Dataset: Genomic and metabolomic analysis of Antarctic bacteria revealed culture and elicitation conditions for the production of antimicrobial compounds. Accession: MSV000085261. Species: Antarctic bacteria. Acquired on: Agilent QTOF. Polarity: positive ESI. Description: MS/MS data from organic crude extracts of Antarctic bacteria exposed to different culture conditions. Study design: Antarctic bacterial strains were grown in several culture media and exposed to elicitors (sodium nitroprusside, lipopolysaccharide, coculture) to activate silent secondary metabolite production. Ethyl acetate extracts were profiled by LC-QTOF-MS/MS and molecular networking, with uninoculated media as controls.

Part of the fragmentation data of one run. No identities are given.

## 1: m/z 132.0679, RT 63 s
58.0609(0.081)
60.0782(0.164)
73.0271(0.276)
77.9414(0.046)
89.0543(0.145)
92.0461(0.055)
104.0471(0.081)
107.0536(0.049)
132.0658(1.000)

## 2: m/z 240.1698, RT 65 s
105.0579(0.540)
124.1417(0.389)
127.0760(0.122)
156.0524(0.285)
159.0675(0.140)
181.0603(0.796)
196.1215(1.000)
197.1288(0.176)
211.9891(0.326)
213.1133(0.066)
222.0957(0.346)
223.1263(0.425)

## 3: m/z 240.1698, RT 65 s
60.0678(0.063)
84.0296(0.072)
97.0677(0.046)
101.0779(0.111)
126.1179(0.066)
139.0713(0.087)
154.0803(0.058)
155.0988(0.095)
156.0917(0.048)
176.0863(0.144)
196.1179(1.000)
197.0808(0.058)
197.1221(0.115)
212.0700(0.076)
223.0705(0.045)
223.1305(0.089)
224.9859(0.136)

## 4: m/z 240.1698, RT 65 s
56.9538(0.064)
78.0204(0.062)
84.0319(1.000)
85.0337(0.100)
128.8944(0.099)
130.0480(0.083)
150.0365(0.041)
168.1243(0.110)
195.0226(0.041)
199.0518(0.071)

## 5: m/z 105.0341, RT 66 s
50.0073(0.206)
51.0155(1.000)
77.0291(0.150)

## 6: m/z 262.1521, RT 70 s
98.0926(0.018)
113.0548(0.014)
147.0976(0.052)
150.0696(0.017)
218.1254(0.018)
235.1071(0.011)
246.1090(0.030)
262.1502(1.000)

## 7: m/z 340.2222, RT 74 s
128.1031(0.076)
164.1977(0.045)
185.1297(0.184)
199.0987(0.019)
231.1510(0.053)
261.9383(0.007)
294.7922(0.045)
314.0777(0.060)
316.1563(0.052)
323.0632(0.026)
340.2218(1.000)

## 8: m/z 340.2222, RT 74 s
58.0628(0.077)
98.0943(0.161)
104.0680(0.287)
128.1084(0.103)
144.1006(0.234)
153.1001(0.097)
156.1006(0.443)
172.0567(0.239)
185.1285(1.000)
186.1358(0.320)
187.1314(0.067)
242.1181(0.225)
243.0643(0.281)
244.0628(0.159)
270.0845(0.122)
281.1646(0.168)
299.1122(0.092)
309.0793(0.140)
312.0123(0.149)
315.1507(0.124)
322.0820(0.196)
340.2193(0.653)

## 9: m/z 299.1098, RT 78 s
117.0635(0.035)
127.0359(0.048)
135.0865(0.042)
142.0036(0.023)
144.1102(0.009)
147.0716(0.027)
154.1145(0.032)
156.1047(0.063)
157.1036(0.022)
182.0885(0.025)
195.0578(0.044)
206.0305(0.043)
213.0724(0.032)
214.0676(0.038)
215.0542(0.066)
251.0370(0.096)
253.1080(0.081)
269.1358(0.030)
272.1331(0.040)
282.1398(0.011)
284.1065(0.036)
299.1116(1.000)

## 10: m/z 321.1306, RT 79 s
58.0661(0.498)
86.0625(0.286)
100.0747(0.081)
149.0237(0.084)
152.0524(0.054)
156.1015(0.071)
168.1170(0.092)
177.1117(0.073)
187.0590(0.053)
194.0788(0.057)
208.1092(0.057)
210.1467(0.090)
212.0901(0.109)
212.1255(0.059)
214.0287(0.107)
237.0827(0.099)
237.1563(0.142)
237.1676(0.096)
262.1042(0.053)
265.1157(0.055)
294.2188(0.088)
321.1326(1.000)

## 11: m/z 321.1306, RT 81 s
58.0682(0.059)
125.1072(0.266)
153.1019(0.063)
171.1115(0.057)
176.1121(0.077)
211.1470(0.040)
233.1100(0.158)
237.0978(0.120)
237.1731(0.047)
239.1369(0.315)
240.1458(0.056)
267.1385(0.094)
298.1201(0.040)
304.2207(0.145)
305.0749(0.172)
306.1739(0.087)
307.1733(0.044)
321.1321(1.000)

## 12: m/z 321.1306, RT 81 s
58.0667(0.354)
125.1086(1.000)
126.0982(0.533)
126.1121(0.385)
142.0831(0.365)
171.8622(0.192)
179.0767(0.199)
192.1523(0.285)
193.1585(0.308)
225.0503(0.218)
237.0645(0.199)
237.1630(0.265)
238.0734(0.192)
250.0961(0.260)
251.1810(0.325)
259.1615(0.192)
266.1842(0.240)
268.0991(0.193)
279.1031(0.417)
297.1057(0.186)
304.0914(0.193)
321.1281(0.552)

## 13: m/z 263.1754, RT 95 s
58.0631(0.097)
84.0440(0.146)
125.0657(0.043)
143.0727(0.025)
150.1294(0.065)
152.1407(0.129)
153.1446(0.053)
180.1317(0.012)
181.0611(0.074)
192.1070(0.046)
196.1343(0.014)
217.0710(0.034)
225.0033(0.008)
235.1730(0.061)
238.1601(0.061)
248.1752(0.016)
263.1748(1.000)

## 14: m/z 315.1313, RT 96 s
128.1068(0.020)
135.0507(0.146)
136.0579(0.046)
151.1061(0.036)
171.0966(0.033)
193.1050(0.023)
194.0837(0.031)
196.1068(0.015)
200.9822(0.011)
228.9266(0.023)
230.1150(0.015)
253.1561(0.059)
277.0664(0.021)
298.2635(0.016)
315.1311(1.000)

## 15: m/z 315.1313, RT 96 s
69.0309(0.044)
81.0324(0.101)
85.0588(0.047)
105.0311(0.058)
117.0653(0.072)
126.1240(0.048)
135.0518(1.000)
136.0549(0.133)
147.0742(0.086)
181.0469(0.047)
193.0964(0.125)
194.0763(0.079)
231.0574(0.042)

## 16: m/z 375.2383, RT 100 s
58.0840(1.000)
104.0914(0.563)
141.1496(0.200)
156.1189(0.232)
167.1003(0.248)
173.1162(0.523)
235.1971(0.298)
255.0491(0.173)
263.1994(0.177)
264.1518(0.568)
272.0392(0.282)
274.1697(0.188)
276.0487(0.208)
292.1479(0.318)
293.1472(0.443)
313.2440(0.149)
318.2702(0.370)
321.0476(0.507)
348.2513(0.148)
351.1906(0.404)
360.2170(0.389)
361.0907(0.149)

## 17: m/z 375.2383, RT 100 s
58.0823(1.000)
97.0915(0.125)
151.1344(0.132)
167.0561(0.332)
169.1135(0.182)
174.1273(0.144)
175.1050(0.103)
192.0880(0.184)
195.1436(0.291)
204.9682(0.310)
230.1554(0.241)
263.1976(0.187)
288.1164(0.110)
306.1828(0.293)
308.2194(0.120)
309.1625(0.190)
347.2479(0.137)
347.2756(0.182)
348.1750(0.122)
348.2410(0.140)
351.2174(0.166)
361.2156(0.234)

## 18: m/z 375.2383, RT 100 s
56.9794(0.130)
58.0844(0.444)
81.0525(0.171)
84.0618(0.103)
105.0551(0.275)
107.1083(0.097)
113.0907(0.118)
139.0584(0.123)
150.1485(0.097)
152.0886(0.100)
165.1662(0.098)
172.9798(0.371)
174.9724(0.213)
176.9692(0.142)
181.0990(0.125)
239.1332(0.204)
263.1989(1.000)
264.1976(0.135)
267.1612(0.098)
278.1678(0.099)
292.0893(0.097)
375.2332(0.115)

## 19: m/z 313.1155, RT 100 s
50.0188(0.201)
58.0804(0.161)
69.0512(0.188)
124.0957(0.508)
126.1154(0.667)
140.9851(0.093)
143.1163(0.130)
154.1300(0.119)
160.1115(0.099)
183.0307(0.100)
201.0740(1.000)
202.0797(0.135)
212.2200(0.102)
216.1649(0.108)
229.0720(0.099)
231.1007(0.097)
246.1358(0.105)
286.1282(0.541)
287.1309(0.177)
287.1968(0.114)
290.1912(0.090)
297.1362(0.091)

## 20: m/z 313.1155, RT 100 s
55.0725(0.610)
57.0505(0.188)
70.0456(0.204)
83.1049(0.233)
86.1132(0.284)
92.0738(0.239)
96.0997(0.329)
103.0745(0.250)
105.0565(0.375)
108.1012(0.230)
109.0959(0.311)
111.0873(0.214)
124.0939(0.586)
126.1175(0.818)
131.0948(0.281)
144.0992(0.237)
145.1246(0.284)
147.0071(0.486)
172.9787(1.000)
174.9720(0.218)
185.0433(0.226)
210.1180(0.176)

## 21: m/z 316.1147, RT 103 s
80.0437(0.321)
81.0290(0.417)
105.0316(0.617)
107.0395(0.241)
108.0387(0.333)
126.0882(0.251)
136.0365(0.540)
150.1013(0.471)
166.0821(0.261)
194.0820(0.520)
204.1440(0.266)
208.0291(0.417)
219.0680(0.240)
231.0592(0.576)
231.0793(0.230)
232.1134(0.273)
258.1489(0.561)
263.1450(0.474)
283.1855(0.273)
299.1709(1.000)
300.0935(0.233)
316.1107(0.932)

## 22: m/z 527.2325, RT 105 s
172.2010(0.102)
242.2816(0.213)
255.1511(0.128)
286.1048(0.632)
288.1045(0.194)
400.9698(0.094)
425.2704(0.080)
458.9853(0.075)
461.1657(0.136)
467.1854(0.057)
495.0557(0.105)
497.2718(0.157)
517.2103(0.159)
527.2322(1.000)

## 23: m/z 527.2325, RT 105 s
102.0299(0.111)
116.0692(0.117)
133.0856(0.268)
196.1294(0.122)
200.0663(0.683)
213.1600(0.164)
220.1175(0.192)
241.1544(0.071)
242.2812(1.000)
253.1008(0.091)
273.1377(0.161)
286.0970(0.595)
287.1071(0.172)
289.1091(0.097)
291.1404(0.137)
302.1039(0.190)
312.1565(0.169)
359.6815(0.069)
393.1581(0.276)
411.0667(0.126)
484.2338(0.217)
496.0695(0.182)

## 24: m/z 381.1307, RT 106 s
57.0689(0.370)
93.0674(0.267)
163.1088(0.210)
200.1151(0.092)
202.1209(0.146)
219.1739(1.000)
220.1797(0.178)
237.0459(0.246)
250.1546(0.267)
251.1572(0.148)
265.1785(0.864)

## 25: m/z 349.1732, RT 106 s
81.0321(0.103)
117.0461(0.052)
129.0901(0.064)
170.1242(0.043)
175.0855(0.049)
196.0565(0.053)
197.0777(1.000)
198.0826(0.101)
234.0878(0.049)
310.9843(0.063)
349.1700(0.304)

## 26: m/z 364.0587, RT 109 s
174.0810(0.019)
193.9461(0.013)
282.1485(0.009)
318.2516(0.020)
335.0431(0.005)
337.0451(0.104)
338.0670(0.009)
339.0417(0.020)
341.0542(0.026)
349.2669(0.012)
364.0623(1.000)

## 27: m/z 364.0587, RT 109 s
55.0146(0.068)
80.0461(0.226)
81.0301(0.060)
195.0572(0.053)
195.9472(0.060)
254.0168(0.057)
281.9883(0.072)
337.0472(0.823)
338.0498(0.128)
339.0448(0.808)
339.1446(0.050)
340.0459(0.145)
364.0579(1.000)

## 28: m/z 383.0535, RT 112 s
135.0530(1.000)
136.0573(0.060)
193.0948(0.347)
383.0542(0.185)

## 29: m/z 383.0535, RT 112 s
57.0693(0.376)
81.0318(0.185)
93.0293(0.205)
93.0383(0.072)
135.0512(1.000)
136.0529(0.243)
172.9517(0.201)
187.1277(0.185)
193.0974(0.249)
198.1268(0.143)
209.1131(0.088)

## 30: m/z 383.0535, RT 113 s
105.0669(0.046)
135.0498(0.174)
137.8516(0.010)
174.9498(0.072)
182.1281(0.055)
237.1273(0.012)
257.1166(0.015)
265.1852(0.026)
298.1146(0.054)
299.0168(0.022)
300.7229(0.022)
340.8117(0.020)
365.2982(0.021)
367.2037(0.060)
368.2007(0.083)
383.0507(1.000)

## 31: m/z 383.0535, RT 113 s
59.0483(0.048)
81.0295(0.081)
111.0182(0.084)
121.0623(0.110)
135.0535(1.000)
136.0560(0.218)
167.1118(0.048)
173.1241(0.053)
174.9563(0.150)
176.9621(0.080)
192.1091(0.095)
193.0949(0.680)
209.1188(0.107)
237.1135(0.051)
245.0686(0.127)
259.0674(0.140)
265.1787(0.265)
269.2278(0.106)
285.0694(0.060)
300.1239(0.056)
302.1423(0.058)
358.2462(0.161)

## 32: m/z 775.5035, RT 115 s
133.1022(0.038)
156.0418(0.047)
160.0421(0.041)
267.0013(0.012)
311.1847(0.028)
345.0980(0.041)
373.1525(0.022)
397.1660(0.013)
449.2220(0.018)
452.0826(0.042)
472.2149(0.011)
489.3411(0.009)
491.2668(0.020)
496.2034(0.018)
503.3519(0.011)
601.3015(0.010)
692.2057(0.018)
758.4918(0.015)
772.5421(0.008)
775.5066(1.000)

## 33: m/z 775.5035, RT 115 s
64.9798(0.052)
73.0848(0.025)
108.0427(0.038)
154.0840(0.057)
233.0455(0.020)
247.1082(0.033)
291.1417(0.025)
335.1194(0.022)
349.1245(0.038)
355.0934(0.031)
376.2438(0.028)
380.2177(0.021)
383.0886(0.031)
415.1983(0.023)
421.2730(0.034)
460.1560(0.031)
548.3794(0.035)
621.3036(0.033)
644.4152(0.039)
664.4139(0.036)
757.4861(0.051)
775.5059(1.000)

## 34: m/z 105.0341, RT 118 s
51.0174(0.322)
66.0366(0.065)
74.0089(0.045)
77.0331(1.000)
78.0377(0.059)
79.0498(0.169)
103.0483(0.172)

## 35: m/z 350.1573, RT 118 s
85.0218(0.044)
111.0779(0.024)
151.1042(0.017)
153.0915(0.017)
161.0525(0.022)
171.1080(0.008)
178.0734(0.075)
198.0770(0.070)
221.1080(0.033)
243.1664(0.017)
248.9756(0.009)
264.1131(0.189)
264.1773(0.008)
265.1114(0.031)
277.2076(0.024)
279.2241(0.038)
297.1246(0.025)
305.1582(0.023)
305.1764(0.008)
335.1857(0.016)
350.1521(1.000)

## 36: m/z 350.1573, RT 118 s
57.0272(0.058)
85.0251(0.119)
175.1079(0.064)
178.0759(0.612)
194.1053(0.063)
194.1217(0.057)
214.0236(0.064)
221.1107(0.051)
264.1164(1.000)
265.1158(0.121)

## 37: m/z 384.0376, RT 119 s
105.0599(0.388)
109.0114(0.131)
121.0518(0.086)
136.0268(0.726)
166.0734(0.193)
194.0625(1.000)
195.0629(0.100)
212.9371(0.316)
298.9723(0.172)

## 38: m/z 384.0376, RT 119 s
58.0521(0.158)
79.0406(0.108)
80.0344(0.217)
81.0162(0.172)
105.0579(1.000)
108.0268(0.044)
157.0856(0.074)
166.0679(0.283)
183.1350(0.108)
294.1320(0.147)
325.0870(0.056)

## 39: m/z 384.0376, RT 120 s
81.0254(0.029)
105.0650(0.072)
136.0339(0.090)
138.0386(0.054)
166.0818(0.027)
194.0695(0.061)
212.9469(0.053)
221.0800(0.016)
295.1461(0.020)
298.0052(0.008)
298.9764(0.057)
303.9370(0.026)
381.6520(0.009)
384.0329(1.000)

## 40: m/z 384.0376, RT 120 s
81.0263(0.411)
95.0788(0.075)
101.0542(0.078)
105.0658(0.623)
109.0941(0.158)
128.0962(0.075)
135.0483(0.111)
136.0315(1.000)
166.0775(0.861)
167.0596(0.099)
167.0766(0.089)
172.9501(0.139)
183.1097(0.138)
194.0783(0.338)
212.9464(0.217)
213.9458(0.089)
214.9440(0.179)
295.1635(0.124)
298.9745(0.445)
300.9793(0.241)
339.2493(0.202)
366.2386(0.088)

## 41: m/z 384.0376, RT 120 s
58.0606(0.597)
59.0455(0.572)
68.0468(0.420)
69.0656(0.590)
80.0417(0.095)
81.0312(0.160)
102.0714(0.211)
105.0653(0.685)
112.0308(0.388)
136.0305(0.109)
160.0811(0.278)
203.1527(1.000)
215.9584(0.128)
216.9351(0.217)
226.1134(0.104)

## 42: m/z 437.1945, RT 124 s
105.0673(0.588)
113.0212(0.224)
135.0880(0.289)
142.0609(0.290)
207.1070(0.063)
300.1892(1.000)

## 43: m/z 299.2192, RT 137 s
81.0316(0.135)
90.0551(0.177)
91.0574(0.085)
217.1229(0.095)
221.1111(0.025)
226.2498(0.082)
253.1917(0.076)
275.1572(0.106)
299.2167(1.000)

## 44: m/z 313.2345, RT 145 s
71.0825(0.119)
85.1041(0.076)
86.0970(0.070)
155.0891(0.040)
222.0674(0.052)
313.2329(1.000)

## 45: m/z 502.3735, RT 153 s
89.0522(0.184)
121.0531(0.075)
133.0724(0.100)
165.0804(0.052)
167.0969(0.053)
291.2359(0.043)
315.1591(0.046)
335.2416(0.042)
359.1936(0.232)
360.1983(0.125)
485.3398(1.000)
486.3340(0.609)

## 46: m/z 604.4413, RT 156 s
57.0606(0.142)
69.0560(0.064)
71.0752(0.257)
85.0901(0.356)
86.0914(0.054)
87.0347(0.128)
89.0475(1.000)
90.0500(0.059)
121.0507(0.048)
133.0716(0.218)
165.0804(0.079)
242.2735(0.097)
261.2078(0.165)
262.2074(0.076)

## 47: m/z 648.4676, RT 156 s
57.0572(0.046)
72.0738(0.046)
85.0907(0.033)
89.0453(0.027)
99.1027(0.040)
100.0653(0.030)
133.0721(0.167)
177.0962(0.032)
184.1918(0.033)
219.1119(0.025)
221.1302(0.024)
242.2722(0.059)
243.2675(0.047)
262.2080(0.096)
287.2162(0.038)
305.2307(0.073)
306.2318(0.030)
349.2730(0.041)
631.4374(0.130)
632.4330(0.079)
634.4415(0.019)
648.4603(1.000)

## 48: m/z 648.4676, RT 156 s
57.0591(0.412)
71.0734(0.551)
85.0898(0.334)
87.0313(0.300)
89.0479(0.502)
117.0846(0.139)
131.0610(0.115)
133.0733(0.943)
149.0816(0.157)
163.0977(0.113)
165.0798(0.309)
175.0782(0.227)
177.0967(0.431)
191.0924(0.202)
242.2674(0.739)
305.2358(0.209)
349.2607(0.129)
491.2738(0.243)
631.4278(1.000)
632.4457(0.442)
634.4308(0.113)
648.4609(0.977)

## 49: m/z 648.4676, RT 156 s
57.0595(0.300)
71.0745(0.163)
85.0883(0.351)
87.0335(0.159)
89.0483(1.000)
121.0520(0.197)
133.0733(0.216)
135.0799(0.046)
149.0861(0.041)
165.0791(0.051)
184.0591(0.051)
242.2668(0.329)
243.2027(0.044)
243.2743(0.105)
305.2314(0.051)

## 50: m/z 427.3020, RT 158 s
81.0312(0.349)
129.0487(0.193)
134.0814(0.250)
271.1484(0.999)
272.1438(0.250)
368.1626(0.223)
411.3027(1.000)
412.3001(0.282)

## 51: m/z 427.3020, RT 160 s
85.1026(0.133)
144.0775(0.091)
155.0731(0.045)
158.9576(0.055)
191.0526(0.095)
271.1510(1.000)
272.1527(0.177)
277.0833(0.052)
281.1799(0.086)
285.1355(0.103)
291.2289(0.187)
293.1730(0.042)
346.0368(0.110)
398.2542(0.085)
410.0938(0.138)
411.3051(0.417)
412.3086(0.429)
412.3562(0.041)
413.3047(0.101)
427.3026(0.880)

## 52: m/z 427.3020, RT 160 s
72.0867(0.084)
85.1002(0.075)
89.0624(0.127)
111.0393(0.087)
117.0331(0.085)
129.0553(0.104)
133.0840(0.193)
155.0489(0.067)
158.9615(0.068)
165.0858(0.158)
165.1250(0.067)
177.1131(0.137)
209.1119(0.136)
222.1025(0.070)
227.1259(0.079)
258.9975(0.127)
261.2030(0.072)
271.1514(0.646)
319.2399(0.108)
367.1903(0.166)
413.3156(0.128)
427.2989(1.000)

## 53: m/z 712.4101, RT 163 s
105.0727(0.062)
193.2004(0.012)
241.1607(0.074)
280.3045(0.022)
431.0664(0.014)
460.9422(0.103)
530.6397(0.016)
547.8707(0.019)
607.3354(0.044)
661.7083(0.047)
677.4461(0.037)
694.6902(0.038)
699.5121(0.027)
704.4858(0.054)
709.1559(0.017)
709.4501(0.024)
712.4111(1.000)

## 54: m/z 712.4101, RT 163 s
59.0470(0.052)
97.0593(0.041)
99.0798(0.126)
111.0440(0.065)
125.1280(0.061)
133.0829(0.049)
177.1092(0.028)
257.2444(0.052)
265.1405(0.098)
272.1676(0.026)
292.1668(0.058)
372.0937(0.029)
479.4011(0.048)
535.2941(0.062)
555.2932(0.033)
561.2900(0.053)
657.3127(0.030)
695.6506(0.029)
697.6741(0.032)
700.0688(0.028)
708.2807(0.027)
712.4104(1.000)

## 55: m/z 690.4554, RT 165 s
95.0849(0.180)
195.0997(0.102)
221.1139(0.246)
222.1141(0.107)
267.1223(0.231)
323.1784(0.156)
379.2421(0.102)
395.2433(0.302)
396.2432(0.131)
507.2305(0.119)
543.2924(0.788)
544.2947(0.299)
545.2988(0.114)
561.3027(1.000)
562.3079(0.547)
563.3025(0.159)
599.3577(0.642)
600.3599(0.412)
601.3518(0.105)
617.3703(0.532)
618.3695(0.324)
655.4162(0.192)

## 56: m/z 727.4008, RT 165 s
59.0576(0.023)
101.0586(0.017)
102.1215(0.027)
268.2685(0.007)
282.2838(0.009)
298.2817(0.010)
389.4102(0.008)
421.6642(0.008)
435.2336(0.014)
435.4165(0.009)
463.2779(0.012)
475.4598(0.008)
507.6673(0.008)
575.5573(0.009)
599.2961(0.011)
647.6339(0.009)
695.9187(0.009)
709.7079(0.015)
710.6068(0.009)
710.7128(0.009)
725.2957(0.013)
727.4017(1.000)

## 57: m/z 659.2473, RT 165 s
109.1035(0.058)
111.0755(0.085)
119.0844(0.069)
130.0683(0.046)
148.0981(0.059)
153.1000(0.031)
196.0921(0.062)
230.0729(0.054)
333.2882(0.092)
360.1697(0.076)
395.2293(0.102)
428.1722(0.045)
433.2591(0.074)
509.1790(0.037)
513.2756(0.043)
517.5048(0.047)
519.2919(0.103)
523.2266(0.039)
525.1743(0.035)
533.1837(0.031)
560.3241(0.033)
659.2441(1.000)

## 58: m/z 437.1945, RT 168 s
83.0495(0.027)
89.0576(0.028)
103.0742(0.031)
134.0862(0.052)
134.1100(0.033)
145.0952(0.077)
149.0985(0.028)
151.0716(0.039)
159.1208(0.042)
163.0698(0.023)
237.1237(0.022)
263.1310(0.023)
266.2160(0.043)
283.1608(0.025)
301.1844(0.027)
303.1211(0.032)
304.1767(0.033)
340.0390(0.025)
396.3008(0.035)
397.2475(0.028)
421.3384(0.063)
437.1957(1.000)

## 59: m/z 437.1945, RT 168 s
57.0687(0.418)
83.0488(0.189)
83.0717(0.542)
84.0831(0.536)
89.0210(0.318)
92.0594(0.565)
107.0831(0.234)
125.0579(0.213)
159.1205(0.495)
163.0713(0.241)
169.0988(0.244)
172.0930(0.545)
173.1015(0.387)
181.1032(0.245)
212.1183(0.203)
222.0938(0.473)
271.1649(0.209)
295.1687(0.168)
324.1835(0.181)
346.1873(0.724)
420.3936(0.165)
437.1949(1.000)

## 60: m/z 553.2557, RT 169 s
250.1715(0.008)
258.2598(0.014)
311.3059(0.011)
326.3316(0.013)
375.2651(0.009)
537.3909(0.013)
550.5945(0.005)
550.9338(0.007)
553.2574(1.000)
